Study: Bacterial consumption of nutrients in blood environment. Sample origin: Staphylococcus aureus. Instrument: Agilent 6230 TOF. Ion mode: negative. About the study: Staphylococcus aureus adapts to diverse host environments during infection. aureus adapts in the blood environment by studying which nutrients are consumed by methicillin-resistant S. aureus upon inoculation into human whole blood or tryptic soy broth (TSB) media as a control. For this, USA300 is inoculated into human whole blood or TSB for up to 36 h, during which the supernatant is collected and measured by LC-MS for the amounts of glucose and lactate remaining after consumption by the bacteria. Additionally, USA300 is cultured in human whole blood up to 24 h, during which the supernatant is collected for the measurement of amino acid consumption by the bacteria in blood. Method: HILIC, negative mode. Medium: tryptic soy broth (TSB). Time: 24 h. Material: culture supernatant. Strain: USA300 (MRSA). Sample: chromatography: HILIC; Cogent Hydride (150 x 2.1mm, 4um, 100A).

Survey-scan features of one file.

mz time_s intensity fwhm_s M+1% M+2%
456.115 101 2.5e4 8 - -
345.044 101 2.4e4 8 - -
435.115 101 8.7e3 4 - -
692.953 101 8.1e3 5 - -
678.938 101 6.6e3 4 - -
467.116 102 4.5e4 9 - -
396.114 102 4.4e4 16 - -
556.218 102 2.3e4 6 - -
719.082 102 2.2e4 6 - -
703.229 102 1.9e4 7 39 -
137.891 102 1.8e4 22 - -
685.299 102 1.6e4 5 - -
381.057 102 1.6e4 8 - -
717.239 102 1.5e4 10 43 -
377.038 102 1.5e4 9 - -
394.056 102 1.3e4 5 - -
733.098 102 1.2e4 4 - -
569.172 102 1.2e4 5 - -
524.121 102 1.2e4 5 - -
1056.933 102 1.1e4 7 - -
211.066 102 9.8e3 7 - -
569.244 102 8.3e3 5 - -
568.175 102 8.2e3 8 - -
814.260 102 6.1e3 5 - -
442.098 103 3.3e4 7 - -
331.031 103 2.7e4 7 - -
621.107 103 2.0e4 6 - -
1057.884 103 1.7e4 15 - -
460.999 103 1.5e4 9 - -
363.024 103 1.5e4 12 - -
705.066 103 1.3e4 5 - -
635.123 103 1.3e4 5 - -
839.041 103 1.1e4 5 - -
84.976 103 1.1e4 13 - -
607.093 103 1.0e4 5 - -
825.027 103 7.2e3 4 - -
335.039 104 4.3e4 5 - -
282.935 104 1.9e4 5 - -
207.811 104 1.5e4 12 - -
597.284 104 1.2e4 9 - -
537.144 104 1.2e4 9 - -
611.229 104 1.2e4 4 - -
832.272 104 7.6e3 6 - -
741.062 104 7.4e3 4 - -
1038.009 104 5.9e3 7 - -
267.073 105 4.6e4 7 14 38
586.234 105 4.6e4 7 38 -
463.194 105 3.9e4 7 - -
153.867 105 2.9e4 15 - -
715.278 105 2.3e4 8 41 -
261.104 105 2.3e4 5 - -
155.865 105 2.1e4 15 - -
209.807 105 2.0e4 11 - -
317.051 105 2.0e4 6 - -
336.048 105 1.5e4 10 - -
630.190 105 1.4e4 7 - -
523.133 105 1.4e4 5 - -
475.164 105 1.2e4 5 - -
549.185 105 1.2e4 4 - -
469.254 105 1.2e4 4 - -
383.125 105 1.2e4 7 - -
211.804 105 1.1e4 10 - -
535.177 105 9.9e3 4 - -
193.069 105 9.7e3 4 - -
291.096 106 4.3e4 5 - -
457.168 106 3.3e4 5 - -
437.140 106 3.2e4 6 - -
556.227 106 2.6e4 4 - -
231.097 106 2.5e4 8 - -
337.070 106 2.4e4 4 - -
431.173 106 2.0e4 5 - -
465.129 106 2.0e4 7 - -
466.151 106 1.6e4 5 - -
175.837 106 1.4e4 9 - -
287.001 106 1.1e4 15 - -
423.133 106 1.0e4 6 - -
610.189 106 5.8e3 5 - -
508.215 107 4.1e4 4 - -
201.801 107 2.5e4 7 - -
187.018 107 2.3e4 6 - -
290.087 107 1.7e4 8 - -
298.138 107 1.7e4 6 - -
464.192 107 1.6e4 7 - -
484.206 107 1.6e4 4 - -
413.163 107 1.1e4 6 - -
346.112 107 1.0e4 5 - -
193.814 107 9.6e3 9 - -
429.159 108 3.8e4 6 - -
1053.871 108 3.1e4 15 23 -
173.055 108 3.0e4 6 - -
374.146 108 2.2e4 5 - -
162.838 108 2.0e4 8 - -
373.133 108 1.9e4 4 - -
796.313 108 1.7e4 4 - -
462.027 108 1.5e4 5 - -
601.253 108 1.1e4 9 - -
451.161 108 9.5e3 4 - -
385.069 109 2.5e4 8 - -
343.078 109 2.1e4 5 - -
318.048 109 1.4e4 6 - -
481.157 109 1.1e4 11 - -
935.339 110 4.4e4 4 - -
222.968 110 4.2e4 5 - -
475.015 110 3.3e4 5 - -
844.241 110 3.1e4 3 - -
280.968 110 2.5e4 4 - -
969.323 110 2.1e4 4 - -
953.350 110 2.0e4 5 - -
1059.982 110 1.9e4 5 - -
882.279 110 1.4e4 5 - -
914.316 110 1.2e4 6 - -
377.013 111 4.3e4 7 - -
759.224 111 3.3e4 4 - -
315.057 111 2.9e4 4 - -
599.123 111 2.4e4 8 - -
359.006 111 2.2e4 7 - -
316.035 111 1.8e4 13 - -
856.227 111 1.7e4 6 44 -
480.080 111 1.2e4 5 - -
695.255 111 5.7e3 5 - -
362.929 112 4.6e4 16 - -
484.099 112 4.1e4 5 - -
263.017 112 3.7e4 9 - -
992.266 112 3.4e4 6 41 -
698.227 112 2.9e4 6 40 -
487.124 112 1.8e4 8 33 -
363.030 112 1.7e4 9 - -
382.100 112 1.6e4 9 - -
670.170 112 1.5e4 8 - -
664.254 112 1.4e4 5 - -
613.143 112 1.2e4 7 - -
436.147 112 1.2e4 10 - -
271.032 112 1.1e4 4 - -
361.032 112 1.1e4 6 - -
658.174 112 1.1e4 7 - -
526.128 112 1.0e4 4 - -
476.108 112 1.0e4 5 - -
1057.897 112 1.0e4 9 - -
534.127 112 8.3e3 5 - -
601.169 112 8.0e3 4 - -
594.185 112 7.1e3 10 - -
141.923 112 6.2e3 13 - -
360.033 113 3.0e4 9 - -
1065.925 113 2.6e4 11 33 -
525.143 113 2.6e4 4 - -
568.164 113 2.0e4 11 - -
541.155 113 1.9e4 11 50 -
142.928 113 1.8e4 12 - -
1090.243 113 1.7e4 6 43 -
511.164 113 1.7e4 5 - -
585.107 113 1.5e4 5 - -
407.128 113 1.2e4 5 - -
444.091 113 1.2e4 9 - -
294.017 113 1.1e4 4 - -
566.214 113 1.1e4 5 - -
538.183 113 9.1e3 7 - -
375.110 113 9.0e3 7 - -
491.230 113 8.1e3 8 - -
521.201 113 6.8e3 13 - -
603.199 113 6.2e3 12 - -
458.098 113 5.8e3 6 - -
409.144 114 3.6e4 15 22 -
442.094 114 2.7e4 7 - -
501.139 114 2.0e4 8 28 -
399.082 114 1.8e4 8 - -
133.923 114 1.6e4 11 - -
294.999 114 1.4e4 5 - -
642.971 114 1.2e4 10 - -
137.968 114 8.4e3 11 - -
782.350 114 7.6e3 5 - -
447.021 114 7.4e3 7 - -
460.100 114 7.2e3 8 - -
193.025 114 6.8e3 16 - -
136.973 114 6.3e3 13 - -
880.314 114 6.1e3 6 - -
479.028 114 5.3e3 8 - -
308.996 115 2.2e4 5 - -
283.032 115 2.1e4 7 - -
523.013 115 1.8e4 11 - -
672.149 115 1.5e4 12 - -
544.995 115 1.4e4 9 - -
557.137 115 9.6e3 11 - -
1158.988 115 8.1e3 12 - -
116.926 115 8.0e3 11 - -
473.094 115 7.8e3 8 - -
723.276 115 7.4e3 8 - -
644.166 115 6.5e3 9 - -
596.205 115 5.6e3 11 - -
448.030 115 5.4e3 8 - -
113.935 115 5.2e3 12 - -
343.028 116 4.4e4 8 17 -
647.064 116 4.1e4 8 25 -
265.058 116 3.0e4 9 12 41
115.920 116 2.6e4 11 - -
510.087 116 2.5e4 9 - -
238.985 116 2.5e4 12 - -
565.189 116 2.3e4 10 - -
386.035 116 2.2e4 12 - -
459.170 116 2.2e4 7 25 -
621.181 116 2.0e4 10 37 -
381.020 116 1.4e4 7 - -
593.186 116 1.3e4 11 - -
366.060 116 1.3e4 5 - -
146.922 116 1.2e4 11 - -
285.047 116 1.2e4 8 - -
210.032 116 1.1e4 13 - -
365.045 116 1.1e4 9 - -
573.154 116 1.1e4 6 35 -
271.993 116 1.0e4 12 - -
223.043 116 9.5e3 8 - -
702.179 116 7.9e3 15 - -
681.248 116 7.7e3 10 - -
415.076 116 7.0e3 10 - -
416.103 116 6.9e3 8 - -
240.999 116 6.6e3 11 - -
130.929 116 6.5e3 9 - -
586.155 116 5.6e3 9 - -
388.064 117 3.2e4 14 - -
517.132 117 2.3e4 10 26 -
567.147 117 2.0e4 8 - -
683.286 117 1.9e4 6 37 -
454.113 117 1.6e4 7 - -
220.000 117 1.1e4 6 - -
889.070 117 1.1e4 12 - -
623.195 117 1.0e4 7 - -
1003.295 117 1.0e4 7 57 -
463.087 117 8.1e3 11 - -
656.213 117 7.9e3 12 - -
197.894 117 7.5e3 13 - -
268.991 117 7.0e3 5 - -
590.177 117 5.9e3 6 - -
612.193 117 5.4e3 13 - -
541.251 117 5.3e3 9 - -
114.933 118 2.2e4 14 - -
455.086 118 2.1e4 12 - -
602.196 118 1.8e4 15 - -
445.156 118 1.6e4 6 - -
1027.363 118 1.3e4 8 56 -
543.142 118 7.8e3 11 - -
671.136 119 4.1e4 11 - -
1125.340 119 4.0e4 9 51 19
329.012 119 2.3e4 9 - -
184.984 119 1.7e4 15 - -
251.042 119 1.2e4 8 - -
383.050 119 1.2e4 7 - -
395.127 119 1.1e4 11 - -
624.207 119 1.0e4 12 - -
323.061 119 8.7e3 9 - -
272.923 119 8.5e3 15 - -
385.063 119 6.8e3 7 - -
225.064 119 6.5e3 9 - -
987.046 120 1.6e4 14 32 26
344.085 120 1.5e4 10 - -
669.272 120 1.3e4 6 46 -
529.128 120 6.0e3 8 - -
891.385 121 1.3e4 11 49 -
431.140 121 1.1e4 8 - -
252.953 121 7.4e3 8 - -
735.225 121 5.3e3 71 - -
747.129 122 3.1e4 12 28 -
527.173 122 2.2e4 13 29 -
1085.023 122 1.1e4 16 - -
368.086 122 1.0e4 11 - -
442.086 123 3.4e4 15 24 -
187.000 123 2.5e4 47 - -
530.979 123 1.8e4 14 15 -
965.065 123 1.5e4 11 - -
380.939 123 1.5e4 12 - -
466.062 123 1.2e4 10 - -
469.100 123 1.1e4 13 - -
249.964 123 9.5e3 48 - -
1038.003 123 6.0e3 35 - -
666.234 123 5.6e3 11 - -
725.240 124 1.1e4 16 - -
869.073 124 8.5e3 14 - -
510.009 124 7.5e3 8 - -
981.349 124 5.4e3 16 54 -
453.137 125 3.6e4 11 - -
628.956 125 3.1e4 12 - -
540.065 126 5.2e3 14 - -
250.971 127 3.7e4 12 - -
152.995 127 1.6e4 13 - -
606.974 127 8.7e3 11 - -
348.949 127 8.2e3 12 - -
726.933 127 6.2e3 11 - -
582.183 128 1.9e4 21 - -
571.130 128 1.4e4 21 - -
566.221 129 1.1e4 13 - -
537.194 130 5.5e3 13 - -
483.147 131 1.5e4 24 22 -
392.904 133 2.8e4 33 - -
513.157 133 1.8e4 16 27 12
670.041 133 1.0e4 13 - -
608.835 134 2.3e4 33 - -
586.853 134 2.2e4 30 - -
565.131 134 1.9e4 14 25 -
768.019 134 1.9e4 13 - -
648.060 134 1.2e4 13 - -
612.800 134 1.1e4 32 - -
391.904 134 7.9e3 34 - -
611.799 135 9.5e3 32 - -
421.006 135 7.2e3 34 - -
354.126 135 7.0e3 9 - -
467.154 136 2.9e4 14 21 -
788.192 136 1.7e4 10 28 -
496.073 136 1.0e4 13 - -
1126.084 136 6.1e3 11 - -
308.939 136 5.3e3 37 - -
908.150 137 2.5e4 10 28 -
810.171 137 1.6e4 10 27 -
1006.126 137 1.4e4 10 29 -
596.192 137 6.1e3 16 - -
910.130 137 5.3e3 9 - -
398.095 139 9.4e3 21 22 -
293.928 140 4.5e4 38 - -
809.082 140 3.9e4 11 22 10
621.157 140 3.6e4 12 28 -
523.180 140 2.6e4 14 46 13
428.099 140 5.7e3 8 - -
711.105 141 2.2e4 11 23 -
907.059 141 1.6e4 11 - -
689.126 141 1.5e4 11 26 -
624.192 141 1.4e4 20 40 -
608.195 141 1.2e4 9 33 -
839.093 141 7.3e3 15 39 -
395.190 141 7.1e3 11 - -
741.118 141 6.1e3 14 50 -
1124.997 141 5.4e3 13 - -
537.098 142 8.3e3 14 - -
851.211 142 7.0e3 21 - -
439.122 142 6.6e3 14 - -
929.041 142 5.7e3 12 - -
655.247 143 1.1e4 10 - -
1027.016 143 9.4e3 12 - -
821.430 143 6.4e3 14 35 -
733.147 144 2.4e4 15 28 -
1015.379 144 9.6e3 13 52 21
1037.363 144 6.9e3 15 - -
499.114 145 5.2e3 22 - -
819.424 146 4.4e4 14 53 -
635.170 146 1.9e4 20 31 10
62.965 146 7.7e3 37 - -
1069.145 146 5.9e3 22 42 -
1135.338 147 1.2e4 13 55 26
583.198 147 1.2e4 21 - -
651.096 147 8.0e3 36 - -
873.192 148 1.4e4 21 - -
496.862 148 6.2e3 33 - -
416.860 148 5.2e3 38 - -
747.236 149 2.9e4 14 34 10
971.170 149 1.8e4 21 34 17
195.950 149 1.8e4 39 - -
510.160 149 1.7e4 15 - -
384.080 149 1.5e4 25 20 -
482.058 149 1.5e4 23 - -
551.116 149 1.2e4 11 23 -
318.885 149 1.1e4 40 - -
632.787 149 1.0e4 33 - -
845.216 149 5.5e3 14 - -
649.259 150 3.4e4 14 34 10
453.137 150 1.7e4 14 24 -
655.230 150 1.3e4 9 - -
965.171 150 1.0e4 12 41 -
652.222 150 9.8e3 14 46 -
543.135 150 7.7e3 19 37 -
584.194 150 6.1e3 15 - -
414.091 151 2.7e4 18 - -
826.770 151 1.4e4 31 - -
867.195 151 8.6e3 13 - -
874.198 151 5.8e3 20 - -
1116.956 151 5.4e3 29 - -
469.101 152 1.4e4 19 - -
512.070 152 1.3e4 18 - -
414.868 152 1.2e4 28 - -
432.856 152 1.1e4 43 - -
468.043 152 7.6e3 24 - -
370.063 152 7.1e3 18 - -
668.815 153 1.2e4 18 - -
1021.627 153 6.6e3 8 - -
946.729 153 5.7e3 25 - -
753.944 153 5.2e3 13 - -
98.973 154 1.1e4 85 - -
717.803 154 9.8e3 17 - -
335.961 155 2.6e4 23 16 14
638.207 155 2.3e4 16 41 -
536.008 155 2.0e4 18 - -
655.966 155 1.9e4 14 15 -
557.991 155 1.1e4 17 - -
553.122 155 9.7e3 55 - -
777.783 155 6.1e3 15 - -
415.093 155 5.8e3 18 - -
1071.417 155 5.8e3 23 56 -
1017.971 156 3.2e4 37 - -
429.032 156 5.8e3 13 - -
235.948 156 5.3e3 21 - -
1115.948 157 1.9e4 32 - -
224.865 157 1.8e4 24 - -
619.826 157 7.3e3 23 - -
799.025 157 5.5e3 16 - -
679.807 157 5.2e3 26 - -
